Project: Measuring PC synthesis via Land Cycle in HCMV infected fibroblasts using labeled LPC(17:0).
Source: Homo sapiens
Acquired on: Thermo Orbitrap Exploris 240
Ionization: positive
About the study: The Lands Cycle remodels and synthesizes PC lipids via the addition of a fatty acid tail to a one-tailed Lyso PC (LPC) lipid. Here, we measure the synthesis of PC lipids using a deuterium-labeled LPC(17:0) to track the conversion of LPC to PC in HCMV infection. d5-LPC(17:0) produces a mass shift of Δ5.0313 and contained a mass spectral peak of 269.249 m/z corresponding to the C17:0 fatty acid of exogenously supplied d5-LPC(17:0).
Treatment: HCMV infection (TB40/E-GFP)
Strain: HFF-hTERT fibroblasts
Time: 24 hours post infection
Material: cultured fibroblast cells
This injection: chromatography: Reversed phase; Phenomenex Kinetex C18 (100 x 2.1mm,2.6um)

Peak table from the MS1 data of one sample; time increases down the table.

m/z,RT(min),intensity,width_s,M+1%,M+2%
601.4861,8.54,9.5e4,46,-,-
822.6809,8.54,9.3e4,11,-,-
637.5375,8.54,8.2e4,8,-,-
682.6337,8.54,8.1e4,3,-,-
862.6839,8.54,8.0e4,11,-,-
731.6825,8.54,7.5e4,3,-,-
848.7324,8.54,6.9e4,11,-,-
890.6023,8.54,6.2e4,4,-,-
773.7288,8.55,5.5e5,4,43,17
672.6091,8.55,4.0e5,4,48,-
694.5905,8.55,2.8e5,4,46,-
684.5686,8.55,2.2e5,4,46,-
850.6304,8.55,1.5e5,10,-,-
772.7328,8.55,1.2e5,4,-,-
671.6130,8.55,8.6e4,4,-,-
784.6649,8.55,7.7e4,7,-,-
815.5622,8.55,6.8e4,16,-,-
889.6485,8.55,5.7e4,11,-,-
823.6654,8.56,2.8e5,11,-,-
868.6685,8.56,1.5e5,15,-,-
754.5728,8.56,6.4e4,7,-,-
415.2115,8.56,6.1e4,9,-,-
818.6534,8.58,3.0e5,14,25,-
808.6209,8.58,1.5e5,13,61,-
704.5148,8.58,5.7e4,6,-,-
666.6393,8.59,2.7e5,4,47,-
590.5870,8.59,2.7e5,4,-,-
622.6131,8.59,2.5e5,4,30,-
623.5007,8.59,1.4e5,3,-,-
861.6805,8.59,1.4e5,14,-,-
773.6521,8.59,1.2e5,5,-,-
866.7433,8.59,1.0e5,5,-,-
441.2979,8.59,6.4e4,18,-,-
782.6499,8.60,1.8e5,6,43,-
618.5455,8.60,1.5e5,3,-,-
824.6690,8.60,1.5e5,12,-,-
765.6426,8.60,1.1e5,20,70,-
850.6840,8.60,9.4e4,10,-,-
758.6051,8.62,5.5e5,7,52,-
913.8164,8.62,4.0e5,4,56,-
780.5872,8.62,2.9e5,7,43,-
878.6845,8.62,2.6e5,4,46,-
632.6338,8.62,2.2e5,4,-,-
848.6515,8.62,1.9e5,17,67,109
339.2893,8.62,1.9e5,5,-,-
686.5715,8.62,1.5e5,4,-,-
902.6655,8.62,1.2e5,3,-,-
860.6744,8.62,9.6e4,4,-,-
742.6916,8.62,7.4e4,7,-,-
848.6131,8.62,7.0e4,7,-,-
659.5010,8.62,5.4e4,5,-,-
638.5716,8.63,5.7e5,7,40,-
643.5269,8.63,4.8e5,7,44,-
722.6653,8.63,3.5e5,6,54,-
854.6621,8.63,2.5e5,15,43,-
724.5268,8.63,1.3e5,6,63,-
802.5691,8.63,1.0e5,7,-,-
650.6442,8.63,9.4e4,3,-,-
898.6880,8.63,8.3e4,3,-,-
663.5533,8.63,7.7e4,8,-,-
916.6773,8.63,7.4e4,19,-,-
640.5509,8.63,6.4e4,10,-,-
824.6522,8.64,5.1e5,32,55,-
520.5088,8.64,4.0e5,4,37,-
735.7334,8.64,3.6e5,4,59,-
761.7291,8.64,1.4e5,3,-,-
682.5912,8.64,6.4e4,4,-,-
661.6152,8.64,6.2e4,11,-,-
714.5888,8.64,5.8e4,4,-,-
531.4624,8.64,5.2e4,15,-,-
837.5448,8.64,5.2e4,12,-,-
730.6127,8.66,6.2e5,4,54,-
694.7180,8.66,6.2e5,5,42,-
603.5346,8.66,3.9e5,7,43,-
838.7114,8.66,2.9e5,4,-,-
860.6935,8.66,2.6e5,4,62,-
680.7022,8.66,2.0e5,5,49,-
760.6220,8.66,6.7e4,7,-,-
335.2791,8.66,5.2e4,11,-,-
667.5269,8.67,4.4e5,4,40,-
565.5189,8.67,2.4e5,5,-,-
746.6653,8.67,2.2e5,4,56,-
605.5115,8.67,1.8e5,5,27,-
684.6495,8.67,1.6e5,5,44,-
849.6806,8.67,1.4e5,14,-,-
600.5562,8.67,8.0e4,5,-,-
876.7636,8.67,5.4e4,10,-,-
645.5448,8.69,1.4e5,5,-,-
806.6029,8.69,1.0e5,9,57,-
649.5167,8.69,9.7e4,4,-,-
644.5612,8.69,8.1e4,3,-,-
784.6209,8.70,2.8e5,8,43,-
808.6654,8.70,2.1e5,6,52,-
790.6545,8.70,1.4e5,20,55,-
846.6805,8.70,9.5e4,7,66,-
654.6184,8.70,8.5e4,5,-,-
924.7037,8.70,7.4e4,5,-,-
489.4154,8.70,5.4e4,21,-,-
750.5427,8.71,9.4e4,8,-,-
672.6290,8.71,8.6e4,6,-,-
772.2732,8.71,6.8e4,8,-,-
892.7585,8.71,6.3e4,7,-,-
828.5856,8.71,5.9e4,7,-,-
548.5037,8.73,9.1e4,4,-,-
874.7481,8.74,6.9e4,16,-,-
706.6130,8.75,2.4e5,4,48,-
688.5872,8.75,1.1e5,5,-,-
689.5873,8.75,9.3e4,3,-,-
685.4351,8.75,8.1e4,56,55,-
288.9219,8.75,7.2e4,26,-,-
462.1466,8.75,5.7e4,8,-,-
830.6627,8.75,5.3e4,5,-,-
814.7109,8.77,2.5e5,4,-,-
836.6938,8.77,2.3e5,4,-,-
642.6180,8.77,1.7e5,4,37,-
660.6282,8.77,1.3e5,5,37,-
693.5425,8.77,5.6e4,4,-,-
802.6314,8.79,5.7e5,7,44,13
824.6136,8.79,1.8e5,8,61,-
940.7354,8.79,6.7e4,9,-,-
429.1456,8.79,5.3e4,16,-,-
716.6395,8.81,4.1e5,5,43,-
681.6022,8.81,3.0e5,4,39,-
648.6094,8.81,2.8e5,3,-,-
800.7330,8.81,2.4e5,4,50,-
660.5690,8.81,1.6e5,3,-,-
893.6810,8.81,1.5e5,16,-,-
846.5950,8.81,6.7e4,6,-,-
527.3197,8.81,5.7e4,23,-,-
905.6679,8.82,4.1e5,11,49,-
749.7293,8.82,3.6e5,4,41,-
709.7177,8.82,2.1e5,3,57,-
586.5921,8.82,1.8e5,3,-,-
636.6288,8.82,1.4e5,4,-,-
834.6364,8.82,1.1e5,6,64,-
848.6941,8.82,1.0e5,4,-,-
973.6555,8.82,8.9e4,12,-,-
828.6468,8.84,5.4e5,6,53,-
850.6675,8.84,2.7e5,18,-,-
850.6286,8.84,2.3e5,5,48,-
715.5091,8.84,1.8e5,4,40,-
664.6237,8.84,1.5e5,3,63,-
740.6394,8.84,9.4e4,10,50,-
872.6100,8.84,9.1e4,6,-,-
826.7122,8.84,8.7e4,4,-,-
899.6515,8.84,8.0e4,14,58,-
427.3690,8.84,7.8e4,7,-,-
698.5929,8.84,7.1e4,3,-,-
880.6774,8.84,5.9e4,7,-,-
704.5149,8.84,5.7e4,11,-,-
663.4956,8.85,6.3e5,5,40,-
724.6443,8.85,4.8e5,5,31,-
669.5769,8.85,3.6e5,5,-,-
892.6779,8.85,2.2e5,16,-,-
625.5400,8.85,1.8e5,6,50,-
895.6392,8.85,1.3e5,13,-,-
732.6285,8.85,1.2e5,3,-,-
640.6235,8.85,1.1e5,18,-,-
725.3657,8.85,5.5e4,11,-,-
868.6779,8.86,5.5e5,16,62,-
1295.1441,8.86,2.5e5,4,-,-
664.5870,8.86,2.2e5,5,-,-
721.7175,8.86,1.7e5,7,-,-
922.6582,8.86,1.4e5,14,-,-
907.6744,8.86,9.3e4,7,-,-
638.6080,8.86,8.3e4,5,-,-
396.3320,8.86,7.9e4,27,-,-
974.6587,8.86,7.4e4,7,-,-
282.2790,8.86,5.3e4,43,-,-
686.5839,8.88,6.3e5,5,40,-
1318.2326,8.88,5.2e5,3,92,51
774.7484,8.88,3.9e5,3,-,-
692.6657,8.88,3.2e5,4,57,-
707.7016,8.88,2.9e5,4,53,-
673.6297,8.88,2.8e5,3,-,-
761.7285,8.88,2.7e5,3,46,-
1297.2540,8.88,2.4e5,3,-,-
738.5975,8.88,2.0e5,3,-,-
695.6103,8.88,2.0e5,4,-,-
692.6347,8.88,1.9e5,3,72,-
714.6166,8.88,1.8e5,4,-,-
747.7330,8.88,1.6e5,4,-,-
733.6974,8.88,1.6e5,4,-,-
851.6708,8.88,1.5e5,21,-,-
810.6363,8.88,1.5e5,9,64,-
748.7348,8.88,1.3e5,7,-,-
712.5811,8.88,1.2e5,4,-,-
286.3014,8.88,9.2e4,20,-,-
1060.8872,8.88,8.0e4,5,-,-
824.6965,8.88,7.5e4,13,-,-
503.4137,8.88,5.9e4,12,-,-
769.5928,8.88,5.3e4,11,-,-
863.6963,8.89,2.0e5,11,-,-
793.7553,8.89,1.8e5,6,-,-
1244.0593,8.89,1.4e5,4,117,-
665.5691,8.89,1.3e5,12,-,-
744.7070,8.89,7.8e4,11,-,-
566.5698,8.89,7.3e4,19,-,-
514.3949,8.89,6.6e4,12,-,-
683.3184,8.89,6.5e4,30,-,-
963.6270,8.89,5.9e4,7,-,-
313.2736,8.90,5.4e5,5,18,-
742.6712,8.90,2.5e5,5,61,-
696.6492,8.90,2.1e5,4,65,-
766.6549,8.90,2.0e5,12,41,-
800.6521,8.90,2.0e5,26,-,-
597.5450,8.90,1.9e5,4,-,-
663.5333,8.90,1.7e5,3,-,-
1009.8030,8.90,1.5e5,3,87,-
906.2577,8.90,1.0e5,12,57,-
874.6517,8.90,9.8e4,20,-,-
780.5514,8.90,9.6e4,7,-,-
923.6613,8.90,9.1e4,12,-,-
625.2364,8.90,7.3e4,46,-,-
769.6736,8.90,5.3e4,8,-,-
687.5137,8.92,4.0e5,4,41,-
658.5779,8.92,2.5e5,4,-,-
641.5821,8.92,2.0e5,4,-,-
677.4850,8.92,1.6e5,4,-,-
636.6285,8.92,1.5e5,3,-,-
827.6716,8.92,1.5e5,20,39,-
755.5008,8.92,1.3e5,3,-,-
704.5038,8.92,1.2e5,3,-,-
628.5870,8.92,1.2e5,3,-,-
679.4303,8.92,1.1e5,5,-,-
730.6128,8.92,1.1e5,5,72,-
681.4968,8.92,1.0e5,2,-,-
661.6172,8.92,7.6e4,19,-,-
702.5427,8.92,6.4e4,5,-,-
918.6931,8.93,1.0e5,13,-,-
850.7482,8.93,9.3e4,6,-,-
868.7586,8.93,7.2e4,4,-,-
784.6653,8.94,1.3e5,6,62,-
864.6997,8.94,1.0e5,11,-,-
579.4019,8.94,7.7e4,39,-,-
603.5337,8.94,6.6e4,11,-,-
606.6181,8.96,4.9e5,4,48,-
664.5871,8.97,5.8e5,4,42,-
669.5426,8.97,3.4e5,5,45,-
748.6807,8.97,2.7e5,4,51,-
646.6107,8.97,1.7e5,3,58,-
725.7491,8.97,7.5e4,3,-,-
908.7896,8.97,5.9e4,14,-,-
724.6810,8.99,3.2e5,6,64,-
826.6684,8.99,2.2e5,20,-,-
668.6550,8.99,1.7e5,4,48,-
895.6968,8.99,1.0e5,27,-,-
647.5595,8.99,8.6e4,16,-,-
661.5167,8.99,6.3e4,5,-,-
684.5911,8.99,5.4e4,12,-,-
839.6987,8.99,5.3e4,14,82,-
645.5426,9.00,6.0e5,5,42,12
740.6759,9.00,5.0e5,6,48,16
674.6439,9.00,4.8e5,5,44,-
656.6338,9.00,4.6e5,5,46,-
605.5503,9.00,4.0e5,6,44,-
696.6257,9.00,2.5e5,5,56,-
792.6704,9.00,1.9e5,16,55,-
752.6755,9.00,1.7e5,7,53,-
691.5269,9.00,1.7e5,6,55,-
339.2893,9.00,1.2e5,6,-,-
775.7640,9.00,1.1e5,4,58,-
876.7641,9.00,8.8e4,12,56,-
743.5405,9.00,6.1e4,3,-,-
420.2189,9.00,5.3e4,20,-,-
733.7540,9.01,1.4e5,3,-,-
818.7198,9.01,1.0e5,13,-,-
787.6399,9.01,8.0e4,8,-,-
714.6511,9.01,5.8e4,7,-,-
507.3655,9.01,5.4e4,24,-,-
509.4564,9.03,3.9e5,6,38,-
654.6157,9.03,1.4e5,3,-,-
668.5823,9.03,1.1e5,11,-,-
752.7678,9.03,1.1e5,3,-,-
690.6026,9.03,9.8e4,5,50,-
402.2083,9.03,5.8e4,42,-,-
772.2730,9.04,5.3e5,3,52,41
672.6261,9.04,3.6e5,4,46,-
737.7491,9.04,2.6e5,4,52,-
840.7277,9.04,9.3e4,3,-,-
810.6811,9.04,6.3e4,7,-,-
676.6400,9.04,6.2e4,3,-,-
777.7604,9.04,6.0e4,5,-,-
658.6108,9.05,6.5e5,5,52,-
786.6361,9.05,1.8e5,7,-,-
808.6184,9.05,8.9e4,7,61,-
862.7096,9.05,7.3e4,4,63,-
752.5583,9.05,6.3e4,11,55,-
726.6970,9.05,5.7e4,4,-,-
607.5660,9.07,1.1e5,5,48,-
708.6286,9.07,9.6e4,4,-,-
829.7150,9.08,2.2e5,16,58,18
894.6936,9.08,1.3e5,33,-,-
817.7166,9.08,1.3e5,9,-,-
646.5768,9.08,5.3e4,4,-,-
644.6338,9.10,5.0e5,4,51,-
662.6444,9.10,4.9e5,4,43,12
763.7643,9.10,1.0e5,4,58,-
776.6523,9.10,5.2e4,16,-,-
802.6680,9.11,1.2e5,22,59,24
678.6028,9.11,6.1e4,5,-,-
844.6785,9.12,2.0e5,22,61,21
812.6521,9.12,1.9e5,7,56,-
834.6342,9.12,9.6e4,7,47,-
633.5427,9.14,2.7e5,4,50,-
628.5873,9.14,1.5e5,4,37,-
666.6030,9.14,1.0e5,7,51,-
671.5583,9.14,8.3e4,7,38,-
593.5502,9.15,4.2e5,4,47,-
684.6275,9.15,3.4e5,7,64,18
649.5916,9.15,2.9e5,5,51,-
712.6810,9.15,1.8e5,5,53,-
689.5842,9.15,9.6e4,3,-,-
828.6928,9.15,7.9e4,3,-,-
768.7220,9.15,5.4e4,3,-,-
631.6133,9.16,7.8e4,3,-,-
676.6597,9.18,6.0e4,3,-,-
906.2581,9.19,5.9e5,4,83,61
876.6830,9.19,9.1e4,34,-,-
620.6342,9.19,5.7e4,3,-,-
638.6446,9.20,8.9e4,4,-,-
852.6444,9.22,2.1e5,7,53,-
874.6260,9.22,1.1e5,5,48,-
830.6626,9.23,4.9e5,6,61,17
877.6862,9.26,6.3e4,25,-,-
737.7489,9.27,6.3e5,4,43,-
870.6935,9.27,4.3e5,16,53,20
688.5999,9.27,4.2e5,4,44,-
614.6231,9.27,4.1e5,4,55,-
776.7643,9.27,2.2e5,4,-,-
694.6814,9.27,2.1e5,4,54,-
1322.2639,9.27,2.0e5,3,-,-
740.6134,9.27,1.8e5,4,41,-
697.6263,9.27,1.8e5,3,-,-
795.7705,9.27,1.6e5,4,-,-
763.7448,9.27,1.5e5,3,-,-
716.6326,9.27,1.5e5,4,-,-
675.6453,9.27,1.5e5,4,-,-
694.6508,9.27,1.4e5,4,-,-
709.7175,9.27,1.2e5,4,57,-
723.7329,9.27,1.1e5,3,-,-
735.7138,9.27,1.1e5,3,75,-
749.7485,9.27,1.0e5,4,-,-
856.6777,9.27,9.8e4,5,-,-
714.5965,9.27,8.5e4,3,-,-
757.6032,9.27,8.3e4,5,-,-
791.7758,9.27,8.0e4,3,-,-
1062.9026,9.27,7.7e4,3,-,-
264.2685,9.27,6.7e4,3,-,-
765.6425,9.27,5.7e4,7,-,-
879.7017,9.29,1.4e5,14,-,-
853.6862,9.29,1.3e5,20,34,-
766.6089,9.29,7.6e4,4,-,-
442.2951,9.29,6.4e4,25,-,-
679.4302,9.30,3.1e5,5,44,-
780.5502,9.30,2.1e5,4,48,-
698.6416,9.31,5.2e5,4,43,-
920.7088,9.31,7.8e4,17,75,-
763.7641,9.31,6.3e4,3,-,-
777.7798,9.33,2.5e5,4,58,-
697.6077,9.33,2.0e5,5,43,-
743.5402,9.33,1.3e5,6,49,-
692.6182,9.33,1.1e5,4,-,-
846.6713,9.33,6.7e4,15,-,-
902.6983,9.33,5.5e4,20,-,-
691.5267,9.34,2.8e5,5,50,-
852.6830,9.34,2.4e5,20,-,-
653.5708,9.34,1.1e5,6,61,-
896.7094,9.34,9.2e4,24,72,-
768.6706,9.34,8.0e4,16,-,-
794.6860,9.34,6.1e4,13,-,-
1300.1228,9.35,4.9e5,4,93,-
691.5641,9.35,2.5e5,6,52,-
878.6986,9.35,2.4e5,17,-,-
752.6754,9.35,2.2e5,6,51,-
843.7302,9.35,1.6e5,14,68,-
490.3890,9.35,6.7e4,23,-,-
903.7014,9.35,6.3e4,10,-,-
625.5761,9.37,5.5e5,4,54,-
705.5163,9.37,4.7e5,4,31,-
686.6089,9.37,4.3e5,4,56,-
783.5323,9.37,4.0e5,4,43,-
784.7178,9.37,3.5e5,4,49,-
709.5284,9.37,2.6e5,4,37,-
777.5154,9.37,2.1e5,4,42,-
1023.7455,9.37,1.6e5,3,39,-
769.7065,9.37,1.4e5,6,-,-
1187.9970,9.37,1.1e5,3,85,-
822.6719,9.37,9.2e4,16,56,-
1032.8788,9.37,9.0e4,4,-,-
277.1797,9.37,7.5e4,12,-,-
429.0887,9.37,7.5e4,15,-,-
845.5021,9.37,7.3e4,4,-,-
700.2518,9.37,7.3e4,16,-,-
484.2753,9.37,5.8e4,15,-,-
707.5389,9.37,5.5e4,4,-,-
724.6807,9.38,6.0e5,4,61,-
669.6135,9.38,6.0e5,4,-,-
656.6180,9.38,4.2e5,4,39,-
732.5352,9.38,4.1e5,4,36,-
